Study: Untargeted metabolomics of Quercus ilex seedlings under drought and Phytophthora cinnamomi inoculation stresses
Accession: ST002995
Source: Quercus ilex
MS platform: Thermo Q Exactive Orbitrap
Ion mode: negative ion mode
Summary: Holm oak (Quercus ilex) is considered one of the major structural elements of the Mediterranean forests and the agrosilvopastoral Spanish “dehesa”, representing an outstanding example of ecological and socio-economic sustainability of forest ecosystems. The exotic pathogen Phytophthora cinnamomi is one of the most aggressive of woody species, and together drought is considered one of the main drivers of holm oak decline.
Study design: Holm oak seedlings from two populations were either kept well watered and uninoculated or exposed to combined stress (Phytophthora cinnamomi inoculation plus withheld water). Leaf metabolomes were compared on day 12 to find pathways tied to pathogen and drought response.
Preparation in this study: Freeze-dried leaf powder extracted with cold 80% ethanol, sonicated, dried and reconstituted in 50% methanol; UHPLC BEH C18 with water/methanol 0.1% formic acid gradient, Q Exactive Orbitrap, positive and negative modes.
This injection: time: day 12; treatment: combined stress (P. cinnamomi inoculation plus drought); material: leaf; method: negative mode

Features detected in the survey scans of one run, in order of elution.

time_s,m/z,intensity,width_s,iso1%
341,449.203,1.2e6,4,-
342,477.067,1.1e6,3,20
342,597.219,4.7e6,3,29
342,359.135,4.0e6,3,19
342,447.092,9.2e5,3,27
342,509.164,1.1e6,3,27
342,541.185,9.1e5,3,25
343,505.208,8.0e6,3,27
343,365.181,5.3e6,3,19
343,619.201,3.9e6,3,29
343,431.059,3.8e6,3,22
343,317.066,3.0e6,3,16
343,555.224,2.1e6,4,31
343,603.185,1.8e6,3,26
343,575.197,1.1e6,3,26
343,403.161,1.0e6,3,20
343,525.198,3.7e6,3,27
343,361.093,1.9e6,3,24
343,639.190,1.0e6,3,40
343,578.084,9.4e5,3,21
343,461.165,7.7e5,3,-
343,521.166,4.9e6,3,30
343,393.156,1.9e6,3,22
343,393.177,1.7e6,4,-
343,635.159,1.1e6,2,28
343,619.239,9.9e5,6,-
343,433.114,7.6e5,3,-
343,465.198,7.4e5,3,-
343,470.178,7.3e5,3,-
344,495.093,1.4e6,3,-
344,165.092,1.3e6,3,-
344,315.072,9.6e5,3,-
344,387.114,3.2e6,1,-
344,289.072,2.2e6,1,-
344,593.208,1.6e6,3,23
345,401.049,3.3e6,3,19
345,573.234,2.3e6,3,34
345,499.204,2.0e6,3,22
345,515.044,9.1e5,3,20
345,713.097,8.6e5,2,37
345,345.119,8.1e5,3,-
345,599.104,5.7e6,3,33
345,575.119,1.5e6,3,29
345,441.198,7.6e5,3,-
345,379.197,7.7e5,3,-
346,565.192,2.8e6,3,31
346,345.098,2.0e6,3,20
346,437.166,1.1e6,3,20
346,370.072,7.8e5,3,-
346,477.198,4.8e6,4,22
346,130.944,3.7e6,2,-
346,339.142,1.6e6,3,17
346,261.126,1.3e6,3,14
346,681.237,7.5e5,3,27
346,577.081,7.8e6,3,-
346,375.166,6.4e6,3,20
346,927.183,2.5e6,3,48
346,629.114,1.5e6,4,29
346,581.023,9.2e5,3,40
346,583.047,8.1e5,3,29
347,531.075,6.4e6,3,26
347,561.065,4.1e6,3,24
347,461.073,3.8e6,3,25
347,651.249,1.3e6,3,34
347,455.177,1.1e6,3,23
347,569.223,9.8e5,3,37
347,595.039,8.9e5,3,35
347,499.065,8.7e5,3,26
347,765.094,3.3e6,2,39
347,298.983,3.0e6,3,11
347,578.084,2.0e6,3,23
347,368.986,9.6e5,4,-
347,343.140,7.4e5,3,25
348,316.994,1.2e6,3,16
348,331.009,1.1e6,3,16
348,481.114,2.8e6,3,31
348,623.219,2.2e6,3,27
348,491.192,1.3e6,3,29
348,521.224,7.6e5,4,23
349,501.161,2.8e6,3,27
349,491.156,1.5e6,3,24
349,605.185,1.2e6,4,35
349,549.101,4.7e6,3,27
349,629.220,9.2e5,3,31
349,479.120,7.9e5,3,29
349,533.084,7.5e5,4,33
350,433.114,2.3e6,3,24
350,547.107,1.3e6,3,28
350,503.117,1.1e6,3,28
350,503.096,8.1e5,3,30
350,317.066,7.4e5,3,-
350,549.122,7.0e6,3,24
350,511.164,1.2e6,3,24
350,465.198,1.1e6,4,24
350,533.106,7.4e5,3,-
350,361.150,2.0e6,3,19
350,315.087,1.6e6,6,21
351,493.099,6.6e6,3,26
351,539.214,4.8e6,4,31
351,595.261,4.4e6,3,27
351,589.230,1.9e6,3,33
351,653.206,1.2e6,3,31
351,355.103,9.8e5,3,-
351,651.227,8.3e5,3,34
351,567.208,2.3e6,3,31
351,599.104,1.9e6,3,32
351,621.238,1.7e6,3,25
351,255.087,9.5e5,3,13
352,671.255,3.0e6,3,36
352,523.239,1.6e6,4,24
352,601.229,1.2e6,5,39
352,597.219,1.1e6,3,31
352,635.196,1.1e6,3,29
352,521.202,8.4e5,3,25
352,625.214,6.7e6,3,31
352,693.201,2.8e6,3,35
352,677.185,1.2e6,3,36
352,447.187,9.5e5,3,-
352,489.162,1.6e6,3,31
352,499.180,1.0e6,3,26
352,417.155,8.6e5,3,26
352,615.185,7.7e5,3,35
352,397.150,7.6e5,3,-
352,183.102,7.3e5,9,-
352,459.149,4.9e6,4,21
352,112.982,2.7e6,14,-
352,461.107,2.3e6,8,-
352,136.991,2.2e6,3,-
352,461.239,1.9e6,5,24
352,511.241,1.1e6,4,23
353,455.177,6.0e6,3,19
353,593.209,5.4e6,3,30
353,130.944,4.3e6,3,-
353,523.164,3.0e6,3,24
353,661.196,2.3e6,2,29
353,637.212,1.2e6,3,29
353,631.240,1.1e6,3,35
353,549.198,1.1e6,3,33
353,547.201,8.5e5,3,25
353,413.143,2.9e6,3,17
353,569.224,2.8e6,3,28
353,507.187,2.2e6,3,26
353,443.132,2.2e6,3,19
353,499.198,9.5e5,4,-
353,489.147,8.7e5,2,-
354,577.212,7.3e6,3,25
354,241.156,6.1e6,3,14
354,463.218,1.7e6,3,30
354,527.213,1.1e6,3,28
354,481.207,2.1e6,3,27
354,131.071,2.0e6,3,-
354,173.082,1.9e6,3,8
354,561.195,1.6e6,3,26
354,583.260,7.4e5,3,31
354,855.366,1.0e6,2,48
354,613.213,8.4e5,6,27
355,545.179,8.3e6,3,34
355,607.180,6.4e6,3,29
355,555.208,3.7e6,3,27
355,572.198,2.1e6,3,31
355,539.234,1.3e6,7,-
355,577.286,1.1e6,3,30
355,497.166,1.1e6,4,29
355,461.203,8.4e5,3,24
355,621.181,8.2e5,4,-
355,577.190,7.0e6,3,29
355,393.177,4.9e6,3,20
355,629.115,4.7e6,3,30
355,611.255,3.3e6,3,24
355,641.154,2.8e6,3,37
355,627.139,1.8e6,3,33
355,1019.413,1.8e6,2,54
355,629.160,1.1e6,3,25
355,695.507,1.1e6,3,51
355,574.225,9.6e5,2,28
355,461.164,2.4e6,3,22
355,645.178,1.1e6,3,29
355,587.234,1.1e6,3,39
356,137.024,3.4e6,4,9
356,547.178,3.4e6,5,24
356,743.108,1.1e6,3,41
356,525.198,7.8e5,3,-
357,697.080,1.5e6,3,34
357,597.088,1.0e6,3,47
357,585.217,7.6e5,3,-
357,713.097,6.1e6,3,32
357,593.208,6.0e6,3,28
357,391.161,3.0e6,3,23
357,372.250,2.6e6,3,18
357,547.070,2.1e6,3,26
357,567.208,1.8e6,3,31
357,661.195,1.6e6,3,-
357,621.086,1.6e6,3,26
357,635.081,1.3e6,3,34
357,136.991,1.3e6,3,-
357,563.195,1.1e6,3,30
357,501.065,1.1e6,3,29
357,518.193,8.2e5,3,-
358,207.066,3.0e6,3,15
358,361.150,2.3e6,4,19
